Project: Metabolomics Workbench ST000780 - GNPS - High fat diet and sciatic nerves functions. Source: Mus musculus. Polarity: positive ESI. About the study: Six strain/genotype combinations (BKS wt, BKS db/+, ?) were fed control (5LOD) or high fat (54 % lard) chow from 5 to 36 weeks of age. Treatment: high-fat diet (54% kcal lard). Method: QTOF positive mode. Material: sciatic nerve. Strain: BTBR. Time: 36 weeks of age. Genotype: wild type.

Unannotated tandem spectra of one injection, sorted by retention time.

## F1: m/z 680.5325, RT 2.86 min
mz[231.1427]=4
mz[239.2368]=15
mz[240.2387]=9
mz[241.2446]=6
mz[295.1934]=6
mz[313.2738]=46
mz[314.2761]=66
mz[315.2804]=35
mz[331.2840]=70
mz[332.2881]=100
mz[333.2900]=63
mz[348.3113]=29
mz[349.3152]=53
mz[350.2579]=85
mz[350.3176]=35
mz[387.2401]=7
mz[515.3961]=80
mz[680.5314]=7

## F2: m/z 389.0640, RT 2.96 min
mz[116.9681]=29
mz[195.0361]=100
mz[371.0539]=22
mz[389.0648]=7

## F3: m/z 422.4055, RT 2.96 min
mz[70.0667]=15
mz[89.0614]=8
mz[99.1183]=4
mz[133.0867]=5
mz[151.0953]=9
mz[151.1098]=2
mz[195.0395]=18
mz[195.1244]=3
mz[196.0511]=8
mz[213.2202]=6
mz[301.2681]=3
mz[319.2857]=48
mz[321.2055]=2
mz[321.2207]=2
mz[327.0354]=3
mz[334.3150]=6
mz[336.3226]=9
mz[365.3494]=10
mz[378.1613]=5
mz[379.3688]=34
mz[379.4055]=2
mz[387.3295]=13
mz[404.3756]=4
mz[405.3553]=31
mz[422.4072]=100

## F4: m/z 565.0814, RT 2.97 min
mz[195.0357]=22
mz[268.9489]=5
mz[329.0057]=10
mz[371.0546]=100
mz[443.2230]=5
mz[444.2250]=11
mz[466.3291]=9
mz[504.2732]=5
mz[505.2761]=21
mz[565.0888]=8

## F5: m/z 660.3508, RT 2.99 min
mz[116.9672]=11
mz[195.0357]=100
mz[294.3140]=4
mz[330.2715]=5
mz[379.2874]=7
mz[443.2268]=5
mz[448.3155]=8
mz[466.3254]=39
mz[539.9590]=4
mz[564.3038]=9
mz[660.3563]=61

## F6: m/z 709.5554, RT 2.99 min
mz[353.2666]=26
mz[379.2826]=100

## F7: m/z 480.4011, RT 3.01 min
mz[85.0347]=1
mz[85.0437]=1
mz[184.0763]=1
mz[195.0348]=3
mz[207.0280]=4
mz[223.0653]=1
mz[266.9950]=2
mz[281.0564]=4
mz[286.3168]=2
mz[297.0911]=3
mz[308.2923]=2
mz[339.2856]=22
mz[480.4035]=100

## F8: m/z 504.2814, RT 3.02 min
mz[118.9186]=4
mz[136.9346]=5
mz[161.9653]=5
mz[176.9604]=3
mz[313.2733]=3
mz[414.8307]=2
mz[414.8508]=2
mz[432.8499]=2
mz[443.2237]=56
mz[461.2307]=18
mz[469.3555]=11
mz[504.2795]=100

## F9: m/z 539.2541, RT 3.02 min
mz[86.0977]=2
mz[104.1089]=6
mz[105.1043]=4
mz[107.0516]=8
mz[125.0021]=10
mz[141.0714]=2
mz[144.0574]=5
mz[159.0807]=30
mz[166.0638]=4
mz[175.0244]=6
mz[184.0744]=28
mz[185.0784]=15
mz[195.0394]=7
mz[231.0742]=4
mz[356.3117]=2
mz[371.0580]=21
mz[418.9500]=2
mz[462.3093]=6
mz[477.2480]=6
mz[483.1984]=6
mz[521.3630]=17
mz[539.2545]=100

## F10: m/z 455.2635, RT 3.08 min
mz[321.2101]=100
mz[339.2216]=8
mz[395.2513]=17
mz[455.2678]=58

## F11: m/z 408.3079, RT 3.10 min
mz[81.0196]=13
mz[94.0271]=5
mz[150.0888]=6
mz[164.1048]=6
mz[178.1202]=8
mz[192.1365]=5
mz[206.1516]=9
mz[220.1674]=7
mz[221.1743]=68
mz[222.1833]=5
mz[248.1613]=6
mz[250.1777]=100
mz[266.1734]=37
mz[362.3014]=20
mz[406.2924]=22
mz[408.3083]=83

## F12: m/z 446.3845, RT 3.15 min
mz[59.0628]=70
mz[60.0663]=14
mz[100.1140]=5
mz[181.9583]=11
mz[209.1653]=3
mz[430.0880]=4
mz[446.3831]=100

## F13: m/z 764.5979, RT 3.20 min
mz[221.1738]=36
mz[236.1597]=4
mz[250.1788]=25
mz[266.1729]=16
mz[362.3050]=7
mz[379.2864]=20
mz[406.2891]=6
mz[408.3047]=100
mz[419.2106]=6
mz[420.1711]=7
mz[480.1526]=6
mz[579.5233]=11
mz[628.4777]=8
mz[668.5385]=4
mz[702.5029]=21
mz[704.4770]=11
mz[706.4628]=4
mz[711.4324]=7
mz[764.5922]=22

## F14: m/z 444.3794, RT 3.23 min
mz[59.0627]=58
mz[100.1119]=25
mz[309.2083]=13
mz[310.2141]=35
mz[323.2253]=33
mz[324.2283]=94
mz[328.2177]=4
mz[341.2218]=6
mz[342.2399]=17
mz[384.2505]=33
mz[444.3758]=100

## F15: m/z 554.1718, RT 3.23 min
mz[73.0474]=6
mz[184.0775]=5
mz[207.0273]=7
mz[207.0383]=9
mz[223.0678]=28
mz[265.0157]=4
mz[266.9999]=27
mz[281.0502]=32
mz[341.0196]=6
mz[355.0699]=79
mz[371.0999]=100
mz[420.1912]=5
mz[537.1381]=8
mz[554.1705]=34

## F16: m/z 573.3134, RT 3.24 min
mz[116.9687]=8
mz[119.0880]=12
mz[120.0981]=4
mz[133.1042]=7
mz[161.1310]=30
mz[195.0351]=53
mz[217.0168]=100
mz[263.1296]=8
mz[379.2930]=10
mz[431.9626]=7
mz[462.0101]=4
mz[496.1799]=5
mz[513.3109]=5
mz[532.2241]=66
mz[556.3244]=13
mz[573.3153]=96

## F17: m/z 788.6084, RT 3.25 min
mz[177.1098]=1
mz[184.0716]=6
mz[309.2103]=5
mz[310.2173]=4
mz[313.3132]=1
mz[323.2217]=1
mz[328.2204]=1
mz[353.2245]=1
mz[383.2420]=2
mz[384.2464]=1
mz[401.2556]=2
mz[443.2674]=12
mz[444.1677]=2
mz[444.2691]=13
mz[503.1940]=1
mz[504.2762]=5
mz[547.3201]=1
mz[603.5314]=11
mz[636.4841]=2
mz[654.5099]=2
mz[667.5155]=3
mz[668.5110]=15
mz[728.4765]=1
mz[728.5425]=12
mz[728.5754]=1
mz[771.5740]=6
mz[771.6147]=1
mz[788.6090]=100

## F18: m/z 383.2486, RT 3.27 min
mz[323.2255]=100
mz[324.2300]=6
mz[341.2397]=15
mz[383.2523]=20

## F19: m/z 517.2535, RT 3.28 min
mz[59.0700]=2
mz[146.8766]=3
mz[148.8852]=4
mz[149.0779]=2
mz[173.0239]=2
mz[232.9814]=28
mz[239.2310]=2
mz[251.0000]=2
mz[310.2797]=6
mz[324.2352]=2
mz[387.3043]=12
mz[499.3485]=11
mz[499.3801]=4
mz[517.2523]=100

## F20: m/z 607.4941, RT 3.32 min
mz[205.0630]=4
mz[323.2284]=100
mz[341.2310]=20
mz[392.2624]=5
mz[487.2198]=7
mz[547.2209]=5
mz[547.2468]=9
mz[547.2635]=5
mz[607.4986]=72

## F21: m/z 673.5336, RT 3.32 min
mz[329.2437]=100
mz[367.2804]=16
mz[389.2627]=5
mz[560.0706]=7
mz[673.5243]=38

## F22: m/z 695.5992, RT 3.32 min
mz[217.0176]=11
mz[350.3027]=17
mz[351.3081]=100
mz[367.2873]=6
mz[411.0303]=4
mz[411.0464]=16
mz[517.2479]=6
mz[580.5388]=18
mz[695.6025]=25

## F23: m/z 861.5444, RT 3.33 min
mz[232.9831]=6
mz[325.0326]=10
mz[503.2385]=43
mz[517.2553]=69
mz[535.2711]=6
mz[577.2727]=76
mz[676.6334]=5
mz[765.4750]=5
mz[801.5307]=23
mz[861.5464]=100

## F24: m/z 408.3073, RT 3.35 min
mz[81.0193]=15
mz[94.0274]=5
mz[150.0886]=5
mz[164.1049]=7
mz[178.1196]=10
mz[192.1355]=8
mz[206.1525]=12
mz[220.1680]=12
mz[221.1750]=80
mz[222.1819]=5
mz[236.1617]=5
mz[248.1615]=5
mz[250.1783]=100
mz[266.1730]=26
mz[294.1685]=5
mz[362.3037]=23
mz[408.3079]=48

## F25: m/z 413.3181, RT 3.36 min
mz[100.1114]=9
mz[146.8753]=4
mz[148.8884]=5
mz[149.0723]=6
mz[195.0327]=6
mz[219.0195]=5
mz[232.9828]=83
mz[250.9956]=19
mz[293.0051]=100
mz[311.0136]=13
mz[336.2884]=13
mz[353.0251]=16
mz[396.3911]=5
mz[413.3228]=48

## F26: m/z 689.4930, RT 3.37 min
mz[195.0386]=9
mz[304.1778]=9
mz[405.2690]=5
mz[629.4755]=100
mz[645.2468]=6
mz[647.5028]=7
mz[689.4880]=45

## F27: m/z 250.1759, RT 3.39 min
mz[89.0693]=5
mz[100.1129]=10
mz[204.1914]=3
mz[215.1301]=30
mz[233.1817]=4
mz[250.1741]=100

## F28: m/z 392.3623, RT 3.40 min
mz[59.0625]=100
mz[113.0613]=7
mz[149.0199]=21
mz[150.0272]=23
mz[195.0343]=6
mz[234.2043]=26
mz[250.1997]=13
mz[271.9423]=5
mz[320.8979]=5
mz[333.2792]=4
mz[351.3079]=11
mz[392.3650]=43

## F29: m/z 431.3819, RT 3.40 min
mz[116.9694]=22
mz[134.9775]=7
mz[161.0386]=24
mz[181.1586]=5
mz[195.0358]=85
mz[198.1860]=5
mz[225.0038]=9
mz[228.1981]=5
mz[237.0828]=100
mz[244.2440]=6
mz[413.3308]=16

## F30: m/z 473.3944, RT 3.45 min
mz[59.0620]=12
mz[88.0760]=52
mz[116.9639]=5
mz[195.0346]=40
mz[237.0847]=13
mz[279.0888]=15
mz[279.1039]=5
mz[353.2360]=16
mz[413.2607]=29
mz[414.2460]=3
mz[473.3932]=100

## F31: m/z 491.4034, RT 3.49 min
mz[55.0582]=3
mz[59.0625]=55
mz[100.1158]=27
mz[101.1170]=12
mz[126.0202]=8
mz[195.0399]=14
mz[195.0540]=4
mz[323.1049]=5
mz[409.2856]=33
mz[431.1250]=6
mz[431.2275]=3
mz[431.2478]=56
mz[433.1067]=9
mz[433.2803]=9
mz[433.2949]=19
mz[456.3676]=10
mz[474.3647]=7
mz[491.4063]=100

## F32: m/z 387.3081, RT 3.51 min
mz[57.0716]=4
mz[59.0644]=16
mz[67.0600]=4
mz[96.0915]=7
mz[100.1100]=15
mz[114.9590]=8
mz[116.9712]=18
mz[131.0701]=8
mz[132.9624]=9
mz[132.9747]=6
mz[159.1216]=5
mz[175.1477]=5
mz[193.0227]=7
mz[193.0660]=10
mz[193.1273]=10
mz[195.0296]=18
mz[195.0393]=22
mz[217.0154]=13
mz[228.1967]=11
mz[313.2733]=100
mz[327.0818]=48
mz[327.2280]=27
mz[328.0809]=36
mz[351.3065]=14
mz[369.0418]=31
mz[369.3144]=10

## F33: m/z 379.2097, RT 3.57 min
mz[59.0625]=8
mz[100.1116]=8
mz[101.0611]=9
mz[149.0229]=62
mz[172.9401]=9
mz[195.0326]=10
mz[196.9414]=19
mz[201.0447]=7
mz[201.0574]=7
mz[202.0482]=10
mz[214.9543]=82
mz[216.9467]=20
mz[217.0207]=23
mz[256.9720]=10
mz[258.9646]=78
mz[269.2743]=17
mz[276.9793]=20
mz[279.0939]=40
mz[280.0966]=100
mz[318.9652]=9
mz[318.9890]=9
mz[319.1939]=9
mz[322.7730]=12
mz[342.3075]=29
mz[344.3101]=52
mz[344.3286]=22
mz[361.0174]=13
mz[362.3163]=36

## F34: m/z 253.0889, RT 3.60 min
mz[59.0629]=43
mz[116.9682]=72
mz[134.9785]=5
mz[195.0362]=100
mz[253.0898]=11

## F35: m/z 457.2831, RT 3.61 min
mz[85.0310]=5
mz[323.2241]=97
mz[341.2365]=12
mz[396.9921]=5
mz[397.2611]=16
mz[398.3349]=4
mz[457.2817]=100

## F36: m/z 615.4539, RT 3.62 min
mz[57.0804]=1
mz[89.0606]=5
mz[133.0835]=6
mz[151.1096]=1
mz[177.1144]=2
mz[195.0334]=4
mz[217.0145]=2
mz[221.1314]=2
mz[265.1814]=4
mz[325.2657]=2
mz[353.2163]=1
mz[371.2412]=1
mz[385.3651]=2
mz[416.2562]=4
mz[421.1731]=3
mz[421.3309]=2
mz[472.2925]=1
mz[481.2065]=8
mz[481.2321]=5
mz[555.2502]=26
mz[555.2927]=2
mz[591.3506]=3
mz[598.4221]=9
mz[606.9223]=3
mz[606.9438]=11
mz[615.4551]=100

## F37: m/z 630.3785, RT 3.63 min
mz[100.1114]=15
mz[119.0848]=10
mz[133.0652]=4
mz[223.0606]=4
mz[263.1270]=3
mz[266.9974]=3
mz[269.0000]=4
mz[281.0493]=4
mz[307.1164]=4
mz[355.0687]=6
mz[356.0861]=3
mz[357.0623]=9
mz[371.0958]=5
mz[372.0982]=8
mz[373.1006]=12
mz[397.1981]=10
mz[446.1303]=3
mz[447.1126]=9
mz[531.2719]=66
mz[595.1215]=3
mz[630.3752]=100

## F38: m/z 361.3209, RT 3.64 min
mz[91.0515]=8
mz[96.0894]=12
mz[97.0998]=10
mz[126.1343]=9
mz[152.1531]=5
mz[163.0777]=8
mz[164.0795]=15
mz[166.1695]=11
mz[195.0344]=22
mz[240.9843]=52
mz[259.0028]=15
mz[267.2664]=13
mz[268.2664]=13
mz[269.2752]=13
mz[286.2905]=10
mz[287.2843]=16
mz[343.3062]=100
mz[343.3277]=33
mz[344.1414]=30
mz[344.3248]=11
mz[361.3160]=65

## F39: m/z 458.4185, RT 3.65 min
mz[100.1126]=100
mz[323.2244]=33
mz[324.2282]=90
mz[342.2348]=12
mz[397.2719]=6
mz[398.2603]=11
mz[458.4149]=54

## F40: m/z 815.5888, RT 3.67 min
mz[323.2254]=26
mz[397.2611]=10
mz[415.2725]=7
mz[457.2826]=100
mz[663.5242]=10
mz[681.5308]=11
mz[755.5721]=37
mz[815.5905]=89

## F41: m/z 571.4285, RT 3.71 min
mz[133.0918]=25
mz[177.1124]=5
mz[265.1629]=2
mz[397.2382]=2
mz[562.9143]=31
mz[571.4299]=100

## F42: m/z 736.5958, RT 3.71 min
mz[245.1586]=6
mz[267.2698]=6
mz[268.2714]=5
mz[323.2245]=8
mz[341.3045]=24
mz[342.3080]=29
mz[343.3098]=17
mz[359.3134]=30
mz[360.3195]=42
mz[361.3211]=28
mz[376.3419]=15
mz[377.3435]=29
mz[378.2895]=100
mz[378.3478]=20
mz[415.2736]=7
mz[557.4430]=96
mz[557.9452]=5
mz[736.5987]=13

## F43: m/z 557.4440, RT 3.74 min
mz[223.0494]=5
mz[245.1584]=10
mz[323.2256]=25
mz[378.2892]=100
mz[415.2728]=12
mz[557.4420]=81

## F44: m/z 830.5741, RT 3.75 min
mz[338.2012]=22
mz[341.3059]=10
mz[412.2364]=9
mz[430.2450]=5
mz[454.2466]=12
mz[472.2591]=64
mz[678.5004]=19
mz[696.5087]=16
mz[697.5284]=5
mz[752.5309]=18
mz[770.5419]=100
mz[830.5660]=45

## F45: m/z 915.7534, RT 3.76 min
mz[378.2896]=48
mz[557.4432]=100
mz[736.5959]=24

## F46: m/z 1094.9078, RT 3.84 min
mz[378.2895]=25
mz[557.4431]=100
mz[557.9452]=10
mz[736.5974]=32
mz[737.1009]=4
mz[915.7519]=8

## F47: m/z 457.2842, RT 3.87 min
mz[323.2260]=100
mz[341.2353]=9
mz[397.2638]=11
mz[457.2832]=82

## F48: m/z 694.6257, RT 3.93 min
mz[301.2905]=5
mz[319.2999]=26
mz[335.1239]=5
mz[336.3260]=74
mz[358.3079]=10
mz[359.3116]=10
mz[579.5338]=100
mz[694.6288]=7

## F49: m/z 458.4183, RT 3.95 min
mz[83.0872]=6
mz[100.1124]=97
mz[323.2253]=32
mz[324.2294]=100
mz[342.2372]=7
mz[342.2540]=5
mz[398.2646]=15
mz[423.3594]=5
mz[441.3192]=5
mz[441.3695]=4
mz[458.4173]=55

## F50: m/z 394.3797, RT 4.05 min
mz[59.0627]=100
mz[195.1230]=7
mz[232.9811]=11
mz[293.0054]=10
mz[377.3264]=7
mz[394.3796]=38

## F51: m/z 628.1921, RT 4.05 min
mz[207.0322]=6
mz[223.0621]=21
mz[241.0744]=4
mz[266.9991]=18
mz[281.0520]=19
mz[297.0819]=9
mz[341.0197]=17
mz[355.0694]=100
mz[371.1015]=98
mz[429.0879]=13
mz[445.1199]=25
mz[593.1555]=6
mz[628.1956]=53
